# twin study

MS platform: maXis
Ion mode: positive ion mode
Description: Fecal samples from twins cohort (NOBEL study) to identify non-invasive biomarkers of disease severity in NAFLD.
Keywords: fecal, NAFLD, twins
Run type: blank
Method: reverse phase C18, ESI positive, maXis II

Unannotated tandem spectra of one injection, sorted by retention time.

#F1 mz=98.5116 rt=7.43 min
87.003 100
96.011 57
97.009 50
77.998 13
95.986 13
86.957 11
88.005 9

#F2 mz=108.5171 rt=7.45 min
87.004 100
96.008 68
105.013 20
86.007 17
95.008 13
87.062 9
87.082 8
77.999 8
92.056 8
104.015 7
90.988 5
96.050 5
90.947 3

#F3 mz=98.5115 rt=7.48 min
96.009 100
87.004 66
97.009 25
90.945 9
78.004 7

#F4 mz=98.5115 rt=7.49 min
96.009 100
87.002 84
77.997 31
95.011 25
88.002 15

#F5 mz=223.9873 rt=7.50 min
200.971 100
153.959 25
155.967 16
141.951 12
103.951 12
137.969 12
156.982 10
201.969 10
114.931 10
148.987 10
144.053 9
159.942 9
117.930 9
130.942 7
182.958 7
80.945 6
164.104 6
149.037 4
156.121 4

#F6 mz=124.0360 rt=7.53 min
124.037 100
90.948 6
107.057 6
113.966 6

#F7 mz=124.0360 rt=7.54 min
124.037 100
113.962 21
83.059 12
115.962 12
100.942 9

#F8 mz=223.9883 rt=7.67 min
200.971 100
177.956 37
155.975 21
159.961 18
188.970 18
142.122 16
153.955 15
210.086 14
124.021 14
134.032 14
110.947 13
132.962 13
177.063 12
201.975 12
177.923 11
152.074 11
156.976 11
84.937 10
111.035 9
131.948 8
141.932 8
187.968 8

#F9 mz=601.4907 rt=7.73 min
601.485 100
229.000 63
197.012 47
213.006 44
198.987 24
247.009 24
179.005 22
151.025 22
169.037 21
182.997 18
214.986 18
194.995 18
231.027 15
217.005 14
230.004 13
162.965 11
180.981 10
210.991 10
196.974 9
195.987 8
154.003 8
135.040 7

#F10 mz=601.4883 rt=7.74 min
601.490 100
213.008 20
214.986 14
197.011 13
229.000 13
179.001 12
194.999 8
198.992 8
281.108 7
196.975 7
180.980 6
210.996 5
164.986 5
435.282 5
215.985 4
216.994 4
182.995 3
181.981 3
267.100 3
233.000 3
303.120 3
202.126 2

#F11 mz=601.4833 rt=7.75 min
601.485 100
228.999 12
194.994 10
197.012 10
213.004 9
196.976 6
179.002 5
267.091 5
198.009 4
281.102 4
247.014 4
216.996 4
230.996 3
198.991 3
182.997 3
181.980 3
164.985 3
169.035 3
214.993 3
230.001 3
180.982 3
299.083 2

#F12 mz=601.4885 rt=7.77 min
601.489 100
213.006 39
198.988 30
197.011 30
194.996 24
214.986 20
281.105 17
180.981 16
229.003 16
179.000 13
196.977 11
214.003 10
166.987 10
217.003 9
198.012 9
151.036 8
210.990 8
164.986 7
176.980 7
247.006 6
101.098 6
231.012 6

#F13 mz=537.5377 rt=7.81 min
282.279 100
299.307 39
281.292 33
537.535 28
283.283 22
300.314 11
238.108 6
282.234 5
203.056 4
163.151 4
283.323 4
95.086 4
97.067 4
175.985 4
191.019 3
325.131 3
312.318 3
499.188 3
243.086 3
223.215 3
284.290 3
309.169 3

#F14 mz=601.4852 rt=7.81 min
601.488 100
213.007 44
229.002 31
214.987 20
194.995 19
178.999 18
198.991 16
196.995 13
198.013 12
210.992 12
216.986 11
247.007 11
197.963 6
180.980 6
211.990 6
213.997 6
180.997 6
182.996 6
218.999 5
267.084 5
231.017 5
281.108 5

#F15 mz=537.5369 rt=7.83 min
282.277 100
281.296 32
299.306 30
537.536 23
283.283 17
299.351 3
301.316 3
310.309 3
240.135 2
300.317 2
81.080 2
171.013 2
178.085 2
299.256 2
355.078 2
79.054 2
500.025 2
280.209 2
280.853 2
194.969 2
293.792 2
369.082 2

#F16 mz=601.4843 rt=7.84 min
601.486 100
197.011 56
229.002 51
213.004 35
198.993 23
210.992 21
196.976 19
194.998 17
178.998 15
267.092 15
180.977 14
214.988 13
231.020 12
232.993 11
217.004 10
247.009 9
182.982 9
214.006 8
216.965 8
169.037 8
436.282 8
211.033 7

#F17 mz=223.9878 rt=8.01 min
200.971 100
201.973 28
187.965 24
153.958 18
177.959 16
113.099 14
207.090 14
182.957 11
179.082 11
178.959 10
188.964 10
193.011 10
123.112 9
144.920 9
171.967 9
184.884 9
195.160 9
202.973 9
155.977 8
169.084 8
183.058 8
160.943 7

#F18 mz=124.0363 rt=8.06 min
124.035 100
83.048 29
113.962 29

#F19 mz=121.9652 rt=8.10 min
121.966 100
99.946 5

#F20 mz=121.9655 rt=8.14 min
121.965 100
108.959 8
105.022 6

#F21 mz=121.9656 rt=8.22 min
121.965 100
94.948 9
80.935 5

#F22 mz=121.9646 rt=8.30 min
121.964 100
116.973 7

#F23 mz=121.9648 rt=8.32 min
121.964 100
122.093 29
122.067 13
121.072 4

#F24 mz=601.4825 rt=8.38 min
601.481 100
213.004 11
229.000 10
197.008 10
214.984 7
198.989 6
194.994 4
267.086 4
179.000 4
281.100 4
247.008 4
210.990 3
217.000 3
180.978 3
232.993 2
196.976 2
231.013 2
297.096 2
214.007 2
248.008 2
198.008 1
449.285 1

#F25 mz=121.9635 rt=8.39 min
121.965 100
110.512 7

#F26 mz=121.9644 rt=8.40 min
121.964 100
80.050 6

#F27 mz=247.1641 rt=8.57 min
124.083 100
247.163 31
80.946 13
148.076 11
83.060 10
204.129 10
230.031 9
125.087 8
205.138 8
187.086 7
189.101 7
228.218 7
170.010 6

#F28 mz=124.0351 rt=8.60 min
124.036 100
83.060 27
84.058 7
97.075 5

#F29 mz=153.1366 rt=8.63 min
153.136 100
125.098 9
94.061 8
95.083 4

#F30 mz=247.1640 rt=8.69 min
124.086 100
171.062 11
229.965 11
109.067 11
125.085 10
165.111 10
220.108 9
107.055 9
80.949 8
125.056 8
76.940 7
133.084 4

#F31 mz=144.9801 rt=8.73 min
121.964 100
144.979 16
131.960 11
123.962 9
127.036 1

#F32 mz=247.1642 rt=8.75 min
124.085 100
247.164 47
125.084 29
124.063 11
90.975 10
186.057 8
193.116 8
84.070 8
165.112 7
190.109 7
227.035 7
107.962 7
181.972 7
191.102 6
222.917 5

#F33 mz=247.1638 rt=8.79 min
124.085 100
247.163 23
148.082 16
165.110 16
230.104 11
189.110 10
205.058 10
185.042 9
162.102 9
190.123 9
145.021 8
129.054 7
124.043 6

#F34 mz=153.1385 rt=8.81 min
153.137 100
93.078 9
124.111 7
125.069 6
144.087 6
110.070 6
134.082 6
136.034 6

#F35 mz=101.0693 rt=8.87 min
101.069 100
83.083 12
98.004 12

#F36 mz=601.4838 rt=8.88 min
601.481 100
213.005 12
228.998 12
197.010 10
247.010 8
198.988 8
214.983 6
194.994 4
196.972 4
179.000 4
232.994 4
164.985 3
182.991 3
281.105 3
229.998 3
198.007 3
231.009 3
210.986 2
267.085 2
214.007 2
180.979 2
435.268 2

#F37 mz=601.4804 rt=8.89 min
601.481 100
197.008 13
228.999 11
213.004 11
194.995 7
247.006 6
178.998 5
180.977 5
198.988 4
214.984 4
267.093 3
214.009 3
217.003 3
231.014 3
196.973 2
281.108 2
449.286 2
198.013 2
179.999 2
229.999 2
195.997 2
182.994 2

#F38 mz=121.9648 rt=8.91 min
121.965 100
93.061 7
97.075 6
107.058 5

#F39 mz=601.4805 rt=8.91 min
601.482 100
197.008 63
229.000 41
214.985 39
194.995 39
213.001 38
198.991 33
247.010 27
180.978 22
196.971 21
178.998 21
164.981 14
210.988 14
182.995 12
230.001 12
198.013 9
230.992 9
231.017 9
151.021 8
180.010 8
214.007 7
249.006 6

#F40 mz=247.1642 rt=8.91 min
124.086 100
125.088 21
191.981 12
189.112 11
212.133 9
200.103 8
128.964 7
148.089 7
229.101 7
165.116 5
230.104 4

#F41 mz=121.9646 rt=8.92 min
121.965 100
122.094 15
122.067 6

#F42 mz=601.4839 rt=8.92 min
601.482 100
228.998 39
197.010 31
198.988 24
213.003 19
180.978 17
178.999 13
194.994 11
214.985 10
247.011 10
230.979 8
200.987 6
232.995 6
210.992 5
198.009 5
229.995 5
231.003 5
182.991 4
199.986 4
211.984 4
181.981 4
137.058 4

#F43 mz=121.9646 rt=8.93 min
121.965 100
83.059 10
80.939 8

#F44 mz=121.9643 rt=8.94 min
121.963 100
107.073 5
105.068 4
80.943 3
98.943 3
94.065 3

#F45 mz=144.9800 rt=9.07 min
121.964 100
131.960 17
144.982 14
123.964 6
122.967 2

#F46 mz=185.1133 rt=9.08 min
185.111 100
127.038 11
131.040 11
146.092 11
167.140 10
161.958 8
133.967 8
160.981 8

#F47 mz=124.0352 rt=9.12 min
124.036 100
83.060 20
107.056 6

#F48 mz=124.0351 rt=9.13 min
124.035 100
84.043 19
106.064 11
83.059 10
97.074 9
84.060 8
79.054 6
81.033 6

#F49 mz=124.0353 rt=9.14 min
124.036 100
83.060 8
79.054 7

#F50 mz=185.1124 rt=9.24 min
185.114 100
125.076 10
163.994 10
134.965 7
126.062 4

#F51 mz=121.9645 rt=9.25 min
121.964 100
100.947 7

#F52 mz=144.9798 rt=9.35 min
121.964 100
131.959 11
144.979 11
123.962 9
122.950 1

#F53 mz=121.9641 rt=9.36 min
121.964 100
98.947 6

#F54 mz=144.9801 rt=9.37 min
121.965 100
144.981 22
131.959 16
123.963 7
122.971 3
104.045 2

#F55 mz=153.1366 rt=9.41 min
153.138 100
109.081 9

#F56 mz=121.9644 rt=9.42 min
121.964 100
83.063 14

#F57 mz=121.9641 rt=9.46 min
121.964 100
122.095 20
121.085 7

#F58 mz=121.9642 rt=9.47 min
121.964 100
122.093 11
122.056 3

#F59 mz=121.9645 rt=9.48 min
121.964 100
84.964 4
108.367 3

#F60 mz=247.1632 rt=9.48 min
124.085 100
233.098 16
125.082 14
148.094 12
107.057 11
206.152 8
186.035 7

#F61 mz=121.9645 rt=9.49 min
121.964 100
95.058 7
100.949 7

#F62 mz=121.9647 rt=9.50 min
121.965 100
82.065 7

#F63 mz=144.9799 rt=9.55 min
121.964 100
144.980 13
131.960 13
123.964 8
122.968 4
